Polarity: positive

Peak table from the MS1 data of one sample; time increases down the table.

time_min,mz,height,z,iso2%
0.72,151.950,1.6e1,-,-
0.72,134.002,1.1e1,-,-
0.73,133.001,3.5e1,-,-
0.73,869.824,3.0e1,-,-
0.73,476.773,2.1e1,1,-
0.73,399.830,2.1e1,-,-
0.73,705.784,1.7e1,-,-
0.73,742.806,1.6e1,-,-
0.74,117.948,3.8e1,-,-
0.74,116.988,3.0e1,-,-
0.74,586.814,2.8e1,-,-
0.74,514.803,1.6e1,-,-
0.79,1254.408,4.9e1,-,-
0.79,1209.430,4.9e1,-,-
0.84,298.993,4.4e1,-,-
0.85,120.066,3.3e1,-,-
0.85,312.821,2.4e1,-,-
0.86,322.974,2.2e1,-,-
0.87,222.987,1.5e1,-,-
0.88,118.086,3.6e1,-,-
0.89,310.818,3.4e1,-,-
0.90,166.914,2.5e1,-,-
0.90,249.040,4.7e1,-,-
0.94,115.039,3.8e1,-,-
0.94,360.154,3.8e1,-,-
0.95,109.029,4.8e1,-,-
0.95,219.097,4.0e1,-,-
0.95,204.089,3.8e1,-,-
0.95,120.066,1.6e1,-,-
0.96,134.045,4.8e1,-,-
0.96,337.087,4.4e1,-,-
0.96,133.062,4.2e1,-,-
0.96,382.321,4.1e1,-,-
0.96,294.006,1.6e1,-,-
0.96,146.093,4.3e1,-,-
0.96,577.101,3.2e1,-,-
0.96,799.132,3.1e1,-,-
0.96,775.134,2.0e1,-,-
0.97,643.170,2.4e1,-,-
0.98,531.062,4.1e1,-,-
0.98,553.056,3.5e1,-,-
0.99,499.107,4.6e1,-,-
0.99,843.141,1.9e1,-,-
1.00,537.077,2.6e1,-,-
1.01,495.012,3.8e1,-,-
1.01,305.132,2.2e1,-,-
1.01,141.963,1.7e1,-,-
1.01,285.913,1.6e1,-,-
1.01,279.046,1.5e1,-,-
1.01,203.051,1.4e1,-,-
1.02,324.013,1.9e1,-,-
1.02,890.018,1.0e1,-,-
1.02,577.115,9.2e0,-,-
1.03,393.987,1.1e1,-,-
1.04,495.022,3.2e1,-,-
1.05,494.015,2.6e1,-,-
1.06,219.028,1.8e1,-,-
1.07,348.075,2.4e1,-,-
1.07,264.023,2.2e1,-,-
1.09,159.948,1.1e1,-,-
1.11,383.079,4.6e1,-,-
1.11,495.015,1.9e1,-,-
1.11,189.041,1.5e1,-,-
1.12,177.961,1.2e1,-,-
1.12,543.124,2.9e1,-,-
1.12,334.967,1.6e1,-,-
1.13,157.013,3.2e1,-,-
1.13,326.966,1.1e1,-,-
1.14,205.951,3.0e1,-,-
1.14,362.998,2.9e1,-,-
1.14,113.967,1.9e1,-,-
1.14,367.995,1.0e1,-,-
1.15,138.057,1.6e1,-,-
1.16,348.070,2.4e1,-,-
1.17,247.043,4.8e1,-,-
1.18,113.965,2.7e1,-,-
1.19,325.046,3.5e1,-,-
1.19,128.953,3.3e1,-,-
1.20,130.965,2.4e1,-,-
1.20,322.081,1.2e1,-,-
1.21,143.964,1.3e1,-,-
1.22,138.053,1.1e1,-,-
1.23,141.959,3.7e1,-,-
1.23,127.039,1.4e1,-,-
1.23,147.078,1.4e1,-,-
1.24,396.038,2.0e1,-,-
1.26,275.994,3.3e1,-,-
1.26,382.085,2.2e1,-,-
1.28,152.058,3.8e1,-,-
1.28,128.956,3.2e1,-,-
1.28,143.035,1.2e1,-,-
1.29,141.962,3.1e1,-,-
1.29,396.033,1.8e1,-,-
1.29,259.957,1.2e1,-,-
1.30,101.023,1.8e1,-,-
1.30,241.973,1.0e1,-,-
1.31,261.058,4.5e1,-,-
1.31,157.015,2.1e1,-,-
1.31,189.043,1.7e1,-,-
1.31,127.041,1.3e1,-,-
1.31,406.994,1.0e1,-,-
1.32,136.062,5.0e1,1,-
1.32,386.027,3.1e1,-,-
1.32,115.039,1.3e1,-,-
1.32,169.987,1.1e1,-,-
1.32,134.043,1.1e1,-,-
1.32,125.030,1.0e1,-,-
1.33,143.038,1.8e1,-,-
1.33,281.052,1.1e1,-,-
1.34,202.955,9.1e0,-,-
1.34,124.040,2.3e1,-,-
1.34,130.049,1.8e1,-,-
1.35,113.025,1.9e1,-,-
1.35,229.158,1.3e1,-,-
1.37,247.042,2.6e1,-,-
1.37,125.025,2.0e1,-,-
1.37,157.007,1.4e1,-,-
1.38,141.962,4.2e1,-,-
1.38,130.968,2.8e1,-,-
1.38,141.016,1.6e1,-,-
1.40,143.960,1.7e1,-,-
1.40,259.965,1.3e1,-,-
1.40,111.032,1.3e1,-,-
1.41,127.038,1.1e1,-,-
1.42,261.055,2.7e1,-,-
1.43,104.053,2.1e1,-,-
1.43,231.006,1.5e1,-,-
1.45,123.056,1.1e1,-,-
1.46,128.955,2.9e1,-,-
1.46,465.975,1.7e1,-,-
1.46,432.976,1.1e1,-,-
1.46,187.025,9.1e0,-,-
1.47,113.967,2.9e1,-,-
1.48,130.053,1.3e1,-,-
1.49,461.968,2.2e1,-,-
1.50,347.966,1.4e1,-,-
1.50,349.076,9.1e0,-,-
1.51,113.023,4.2e1,-,-
1.51,426.001,9.1e0,-,-
1.52,125.023,4.0e1,-,-
1.52,141.017,3.7e1,-,-
1.52,143.034,3.3e1,-,-
1.52,348.069,1.9e1,-,-
1.53,222.062,3.7e1,-,-
1.53,452.988,2.1e1,-,-
1.53,281.981,1.1e1,-,-
1.53,245.952,1.1e1,-,-
1.54,263.956,3.8e1,-,-
1.54,451.988,2.1e1,-,-
1.54,175.026,2.0e1,-,-
1.55,442.971,3.0e1,-,-
1.55,589.066,1.2e1,-,-
1.56,157.015,4.5e1,-,-
1.56,485.019,1.2e1,-,-
1.56,230.990,3.4e1,-,-
1.56,147.030,2.6e1,-,-
1.56,189.124,2.2e1,-,-
1.56,264.968,1.1e1,-,-
1.57,201.958,4.6e1,-,-
1.57,682.916,2.2e1,-,-
1.57,406.141,1.7e1,-,-
1.57,431.945,1.4e1,-,-
1.57,492.911,1.1e1,-,-
1.58,248.033,2.5e1,-,-
1.58,348.075,1.9e1,-,-
1.59,291.955,3.0e1,-,-
1.59,143.956,1.5e1,-,-
1.62,229.158,2.9e1,-,-
1.63,130.967,3.1e1,-,-
1.63,381.078,1.3e1,-,-
1.65,188.095,1.2e1,-,-
1.68,544.131,1.7e1,1,-
1.69,113.968,2.4e1,-,-
1.70,326.961,1.1e1,-,-
1.71,348.072,2.4e1,-,-
1.71,673.190,2.3e1,-,-
1.71,364.055,1.0e1,-,-
1.72,337.589,3.1e1,-,-
1.73,261.062,2.4e1,-,-
1.73,139.003,2.1e1,-,-
1.73,114.972,1.5e1,-,-
1.73,143.035,1.2e1,-,-
1.73,127.038,1.1e1,-,-
1.74,145.933,1.5e1,-,-
1.75,170.082,3.3e1,-,-
1.77,117.934,1.7e1,-,-
1.77,127.043,1.3e1,-,-
1.77,104.110,9.7e0,-,-
1.78,121.066,3.0e1,-,-
1.78,152.059,1.5e1,-,-
1.78,115.966,9.1e0,-,-
1.78,182.084,3.0e1,-,-
1.78,152.065,9.5e0,-,-
1.78,229.032,9.1e0,-,-
1.79,344.086,1.3e1,-,-
1.80,313.569,2.3e1,-,-
1.81,696.081,4.4e1,-,-
1.81,538.130,4.3e1,-,-
1.81,290.566,1.7e1,-,-
1.82,385.082,3.5e1,-,-
